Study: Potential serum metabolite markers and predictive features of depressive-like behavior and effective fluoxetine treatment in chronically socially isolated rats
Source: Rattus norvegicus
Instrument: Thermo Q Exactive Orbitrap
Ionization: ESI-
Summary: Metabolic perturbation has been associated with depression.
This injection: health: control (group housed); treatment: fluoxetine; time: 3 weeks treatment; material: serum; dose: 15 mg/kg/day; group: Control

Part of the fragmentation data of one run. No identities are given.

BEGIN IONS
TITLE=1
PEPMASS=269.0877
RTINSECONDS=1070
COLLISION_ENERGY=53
89.0253 999
234.2975 906
179.4748 829
215.1517 769
62.1739 719
87.4817 657
61.5844 594
END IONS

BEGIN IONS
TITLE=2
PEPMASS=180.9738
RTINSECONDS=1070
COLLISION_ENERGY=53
94.4495 999
131.4174 948
172.9320 933
85.5463 910
129.6923 874
121.5660 873
57.9756 847
52.7379 827
82.7587 816
55.6320 811
END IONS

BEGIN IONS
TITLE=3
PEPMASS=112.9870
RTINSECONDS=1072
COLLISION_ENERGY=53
68.9958 999
110.9979 112
98.6140 109
53.2570 84
54.6763 78
END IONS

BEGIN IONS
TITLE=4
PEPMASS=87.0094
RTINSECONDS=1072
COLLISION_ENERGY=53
87.0094 999
78.9695 208
82.7544 203
56.7744 189
51.7543 187
63.8381 182
END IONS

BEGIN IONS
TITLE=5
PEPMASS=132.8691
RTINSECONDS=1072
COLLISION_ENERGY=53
132.8693 999
59.4506 124
91.9745 111
120.6686 99
58.5699 95
121.7621 95
59.8613 87
55.5349 80
END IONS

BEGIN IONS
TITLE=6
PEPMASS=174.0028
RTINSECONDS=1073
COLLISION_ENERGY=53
61.9883 999
89.0248 63
168.0955 55
117.1075 44
END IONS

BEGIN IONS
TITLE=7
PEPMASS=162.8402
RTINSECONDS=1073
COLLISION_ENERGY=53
162.8405 999
79.3031 509
51.6302 488
105.0062 472
84.2004 470
69.1946 470
98.7486 455
67.3021 449
66.3352 433
END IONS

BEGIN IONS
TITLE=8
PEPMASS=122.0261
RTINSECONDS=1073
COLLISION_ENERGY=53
94.0308 999
61.9883 782
122.0262 637
81.9499 457
91.0929 398
END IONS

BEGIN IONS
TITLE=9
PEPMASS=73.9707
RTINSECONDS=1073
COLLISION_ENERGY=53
68.0175 999
67.9007 947
END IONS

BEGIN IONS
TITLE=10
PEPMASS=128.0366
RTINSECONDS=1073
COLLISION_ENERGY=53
128.0369 999
77.8926 664
54.6104 593
102.9755 589
72.4314 569
73.8470 552
61.8216 511
55.3610 493
END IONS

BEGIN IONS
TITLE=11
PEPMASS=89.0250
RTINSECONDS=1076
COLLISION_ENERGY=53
89.0251 999
71.0140 32
87.0094 19
END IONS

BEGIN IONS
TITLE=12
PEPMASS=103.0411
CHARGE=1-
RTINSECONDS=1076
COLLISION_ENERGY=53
59.0137 999
103.0408 782
73.0297 504
57.0344 407
50.9889 215
END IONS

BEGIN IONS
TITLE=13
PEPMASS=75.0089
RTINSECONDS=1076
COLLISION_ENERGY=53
75.0089 999
70.8128 93
64.5711 93
END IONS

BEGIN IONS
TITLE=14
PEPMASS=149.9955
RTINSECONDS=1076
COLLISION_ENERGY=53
88.8261 999
133.2752 804
105.2833 801
72.2338 771
74.8503 743
END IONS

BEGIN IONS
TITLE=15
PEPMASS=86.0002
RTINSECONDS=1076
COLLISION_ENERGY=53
86.0001 999
71.0436 694
68.8657 587
80.1777 543
END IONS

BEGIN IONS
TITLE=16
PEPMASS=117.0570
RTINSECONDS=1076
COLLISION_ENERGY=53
99.9269 999
91.9747 827
117.0570 710
59.0137 502
END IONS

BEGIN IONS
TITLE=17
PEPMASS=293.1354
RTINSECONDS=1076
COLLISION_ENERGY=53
131.0839 999
180.5641 583
124.1899 543
158.4049 509
150.7446 491
83.2553 490
168.6774 462
51.2154 394
END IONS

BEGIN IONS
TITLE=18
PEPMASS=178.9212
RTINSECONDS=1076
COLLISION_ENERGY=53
57.9756 999
52.1100 516
98.3930 496
71.5997 468
53.9773 458
54.2998 438
57.1181 436
51.5741 433
61.3895 427
57.1341 422
END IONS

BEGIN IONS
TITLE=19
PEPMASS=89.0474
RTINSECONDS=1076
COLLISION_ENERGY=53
71.0139 999
87.0094 546
END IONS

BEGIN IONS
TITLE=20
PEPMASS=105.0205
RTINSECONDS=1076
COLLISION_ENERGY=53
59.0136 999
85.6207 976
76.2814 945
50.1651 843
59.8685 839
79.2056 829
79.3314 818
52.2845 769
54.5645 724
END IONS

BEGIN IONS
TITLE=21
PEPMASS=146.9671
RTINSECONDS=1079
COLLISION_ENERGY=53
61.9882 999
102.9500 63
89.0249 59
87.9257 42
84.8943 40
104.1202 38
56.0166 36
112.9953 35
END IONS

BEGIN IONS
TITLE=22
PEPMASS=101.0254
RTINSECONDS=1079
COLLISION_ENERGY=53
73.0295 999
64.8644 721
76.3813 720
73.5702 696
END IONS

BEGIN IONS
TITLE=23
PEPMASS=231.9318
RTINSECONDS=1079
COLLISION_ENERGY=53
213.4647 999
53.6996 989
66.2393 905
196.4965 826
89.6678 816
55.4053 809
58.8940 773
148.7948 772
54.1423 722
END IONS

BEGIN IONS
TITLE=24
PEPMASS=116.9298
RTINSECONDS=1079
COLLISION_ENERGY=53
99.9268 999
116.9300 979
71.0504 419
79.9151 345
62.0536 305
END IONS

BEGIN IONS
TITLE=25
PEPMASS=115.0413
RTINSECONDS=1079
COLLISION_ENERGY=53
64.7206 999
84.3318 921
59.2258 914
56.0045 894
END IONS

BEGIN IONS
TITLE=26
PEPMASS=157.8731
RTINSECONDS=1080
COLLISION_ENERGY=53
57.9755 999
157.8723 303
108.0522 126
145.8224 120
END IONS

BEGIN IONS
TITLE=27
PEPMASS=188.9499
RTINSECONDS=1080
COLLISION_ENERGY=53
187.3248 999
110.8004 979
170.0292 913
96.3090 832
78.9036 806
END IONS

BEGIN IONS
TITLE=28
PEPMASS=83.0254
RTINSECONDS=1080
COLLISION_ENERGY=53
83.0256 999
56.5880 343
57.6392 337
END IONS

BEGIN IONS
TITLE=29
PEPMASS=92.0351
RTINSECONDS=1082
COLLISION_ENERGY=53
92.0352 999
90.2039 63
END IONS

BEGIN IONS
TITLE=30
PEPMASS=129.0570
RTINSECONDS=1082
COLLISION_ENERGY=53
84.9437 999
107.4934 350
97.5294 311
120.0488 299
103.4487 298
116.5612 280
98.8456 280
121.5600 273
85.1216 272
51.3454 260
106.4259 257
51.3427 246
57.7762 235
50.2936 233
50.7788 230
END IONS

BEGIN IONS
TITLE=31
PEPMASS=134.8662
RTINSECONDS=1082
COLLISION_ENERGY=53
134.8667 999
128.5390 73
74.6026 69
89.0977 66
75.8538 65
58.4328 64
64.1636 62
50.3931 61
53.7525 60
54.3216 60
53.7500 56
END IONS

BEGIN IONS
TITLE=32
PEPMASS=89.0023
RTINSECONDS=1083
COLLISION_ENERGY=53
71.0139 999
87.0093 711
END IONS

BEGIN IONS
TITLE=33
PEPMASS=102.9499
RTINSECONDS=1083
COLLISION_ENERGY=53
59.0137 999
73.0297 581
57.0345 382
END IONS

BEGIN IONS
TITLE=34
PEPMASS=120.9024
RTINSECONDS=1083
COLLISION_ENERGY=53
91.9749 999
63.9090 652
65.9709 642
END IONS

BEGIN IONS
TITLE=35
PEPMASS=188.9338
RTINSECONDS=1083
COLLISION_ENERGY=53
144.9613 999
134.6639 817
87.9884 776
67.5372 774
93.5768 771
56.8872 724
END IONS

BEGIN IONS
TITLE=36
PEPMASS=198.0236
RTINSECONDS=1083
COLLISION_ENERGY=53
91.9752 999
184.2516 635
99.6885 619
64.8566 594
96.9361 590
51.6015 562
73.9367 561
62.1447 516
62.1307 505
55.4604 486
END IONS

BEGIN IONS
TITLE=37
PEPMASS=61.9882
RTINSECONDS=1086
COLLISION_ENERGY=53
61.9882 999
END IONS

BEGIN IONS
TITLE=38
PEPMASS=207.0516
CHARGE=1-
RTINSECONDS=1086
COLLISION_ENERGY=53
131.4800 999
135.4481 958
127.5581 940
176.3355 919
91.4774 880
66.5627 863
57.0583 803
54.1816 802
END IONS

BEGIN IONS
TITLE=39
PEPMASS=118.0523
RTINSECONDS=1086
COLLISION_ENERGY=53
91.9745 999
52.8277 624
74.0250 563
61.8334 517
END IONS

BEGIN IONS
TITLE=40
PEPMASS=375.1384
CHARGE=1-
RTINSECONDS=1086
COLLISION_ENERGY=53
187.1086 999
145.0995 930
359.6766 751
232.8719 597
147.0880 524
54.9025 505
END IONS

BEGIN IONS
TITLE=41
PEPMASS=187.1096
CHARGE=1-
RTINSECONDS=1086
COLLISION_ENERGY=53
187.1097 999
115.0223 193
157.0994 107
61.9099 72
END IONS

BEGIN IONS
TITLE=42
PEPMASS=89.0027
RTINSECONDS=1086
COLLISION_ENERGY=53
71.0139 999
87.0094 611
END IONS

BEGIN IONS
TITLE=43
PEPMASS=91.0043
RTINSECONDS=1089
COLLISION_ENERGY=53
69.3018 999
55.7364 951
END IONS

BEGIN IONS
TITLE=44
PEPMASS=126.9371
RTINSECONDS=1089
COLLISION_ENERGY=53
82.9465 999
68.7437 340
112.4369 338
53.2407 324
60.1628 315
56.7696 307
61.9009 302
53.6161 262
END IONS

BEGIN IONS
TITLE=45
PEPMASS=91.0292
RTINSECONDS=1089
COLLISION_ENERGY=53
91.0295 999
86.7030 319
75.8117 298
76.5235 280
58.8112 240
72.4865 231
78.1682 229
61.5116 227
59.6169 216
END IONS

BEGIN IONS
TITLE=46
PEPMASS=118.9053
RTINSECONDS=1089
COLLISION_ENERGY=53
69.2410 999
69.0996 778
60.5742 738
70.7648 704
60.3559 680
50.2139 647
END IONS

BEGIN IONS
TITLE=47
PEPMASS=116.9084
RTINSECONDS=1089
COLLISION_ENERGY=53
73.0297 999
99.9268 912
59.0135 666
74.9714 635
END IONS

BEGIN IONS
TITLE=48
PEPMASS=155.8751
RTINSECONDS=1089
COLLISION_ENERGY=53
57.9755 999
155.8755 347
91.9753 136
50.9871 106
END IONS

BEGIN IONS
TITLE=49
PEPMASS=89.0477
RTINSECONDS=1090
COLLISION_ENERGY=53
71.0138 999
87.0095 479
END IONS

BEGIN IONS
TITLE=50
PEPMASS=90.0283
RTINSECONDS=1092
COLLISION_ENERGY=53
90.0285 999
76.0476 42
58.8645 37
59.0203 35
63.6192 35
END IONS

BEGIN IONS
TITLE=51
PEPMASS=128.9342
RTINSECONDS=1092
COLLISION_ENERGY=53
84.9438 999
81.3357 305
89.4777 304
73.5143 273
84.0357 272
96.7885 265
53.7325 247
55.9090 238
END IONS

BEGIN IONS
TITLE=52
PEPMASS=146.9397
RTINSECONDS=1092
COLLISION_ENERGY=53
61.9882 999
89.0249 74
87.9261 73
102.9501 68
137.9064 37
END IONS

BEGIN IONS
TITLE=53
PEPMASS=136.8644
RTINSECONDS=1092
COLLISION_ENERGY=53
93.0354 999
136.8645 797
127.1113 189
64.0482 162
END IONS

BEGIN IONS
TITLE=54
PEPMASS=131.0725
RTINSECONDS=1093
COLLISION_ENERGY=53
131.0726 999
85.0664 818
91.6308 509
99.1451 487
76.8077 441
82.5107 421
END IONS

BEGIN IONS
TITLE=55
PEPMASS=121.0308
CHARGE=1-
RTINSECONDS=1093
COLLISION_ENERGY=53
121.0308 999
88.8387 258
107.6837 221
77.9949 195
END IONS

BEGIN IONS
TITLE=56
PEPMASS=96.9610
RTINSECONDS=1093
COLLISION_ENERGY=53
96.9610 999
78.9593 568
79.9579 319
59.0007 91
END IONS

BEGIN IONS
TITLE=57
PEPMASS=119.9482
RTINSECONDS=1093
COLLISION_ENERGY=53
61.9883 999
99.8394 215
52.4152 181
END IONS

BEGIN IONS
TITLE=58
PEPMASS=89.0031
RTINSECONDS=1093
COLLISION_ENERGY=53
71.0138 999
87.0094 640
72.9931 196
END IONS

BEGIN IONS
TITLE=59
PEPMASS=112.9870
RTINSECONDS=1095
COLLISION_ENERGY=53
68.9957 999
66.1092 90
88.3260 90
98.0508 87
60.3629 83
57.5008 78
END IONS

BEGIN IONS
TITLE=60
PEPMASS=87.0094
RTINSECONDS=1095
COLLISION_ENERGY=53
87.0094 999
65.7900 308
84.3440 273
53.5544 269
END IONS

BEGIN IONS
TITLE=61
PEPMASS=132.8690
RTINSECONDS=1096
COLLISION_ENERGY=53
132.8689 999
68.6411 80
END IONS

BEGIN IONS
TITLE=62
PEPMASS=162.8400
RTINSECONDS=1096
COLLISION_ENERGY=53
162.8400 999
109.2430 316
79.4731 309
131.6364 297
54.7186 291
66.2601 262
END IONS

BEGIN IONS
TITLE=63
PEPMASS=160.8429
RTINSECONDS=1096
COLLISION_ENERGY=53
160.8434 999
73.0294 400
67.2431 235
60.1411 232
91.9306 230
88.4190 224
63.7299 190
61.5198 185
END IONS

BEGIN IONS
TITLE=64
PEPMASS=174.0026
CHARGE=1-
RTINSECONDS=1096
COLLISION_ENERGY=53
61.9882 999
83.5682 58
112.0164 46
50.3481 43
END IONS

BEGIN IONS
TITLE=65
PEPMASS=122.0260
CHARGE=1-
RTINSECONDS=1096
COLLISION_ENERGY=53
94.0310 999
61.9883 948
122.0259 869
115.0471 697
51.0673 505
END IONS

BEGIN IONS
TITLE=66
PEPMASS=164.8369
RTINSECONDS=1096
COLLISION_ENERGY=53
51.5963 999
97.1796 995
94.2747 983
105.0728 976
88.3714 946
100.7796 929
61.0941 909
72.3668 867
55.8286 842
END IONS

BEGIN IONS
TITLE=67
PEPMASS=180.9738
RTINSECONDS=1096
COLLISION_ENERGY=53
85.5040 999
133.7104 967
76.6573 859
80.1744 849
57.9756 820
58.0370 800
77.4651 799
78.3561 754
END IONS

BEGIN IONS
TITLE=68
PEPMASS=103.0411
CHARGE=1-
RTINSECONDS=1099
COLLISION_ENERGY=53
103.0413 999
59.0138 572
57.0344 470
73.0296 449
END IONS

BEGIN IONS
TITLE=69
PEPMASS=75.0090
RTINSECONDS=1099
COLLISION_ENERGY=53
75.0090 999
57.4736 81
56.4879 80
52.9050 65
END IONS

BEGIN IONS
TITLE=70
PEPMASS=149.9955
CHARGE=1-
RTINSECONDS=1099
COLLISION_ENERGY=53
138.1850 999
90.3317 994
59.5654 772
55.8440 698
END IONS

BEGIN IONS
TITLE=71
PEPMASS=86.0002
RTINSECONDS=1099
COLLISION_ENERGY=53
86.0001 999
59.4774 344
END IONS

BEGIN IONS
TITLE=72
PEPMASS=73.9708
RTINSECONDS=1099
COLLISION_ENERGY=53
54.2097 999
57.8831 928
END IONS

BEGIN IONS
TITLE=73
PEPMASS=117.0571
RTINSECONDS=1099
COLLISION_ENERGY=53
99.9269 999
73.0297 941
53.9772 446
END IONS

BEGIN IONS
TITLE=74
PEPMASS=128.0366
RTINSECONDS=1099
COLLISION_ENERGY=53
128.0365 999
114.1399 357
117.9471 347
71.0134 345
68.9178 309
END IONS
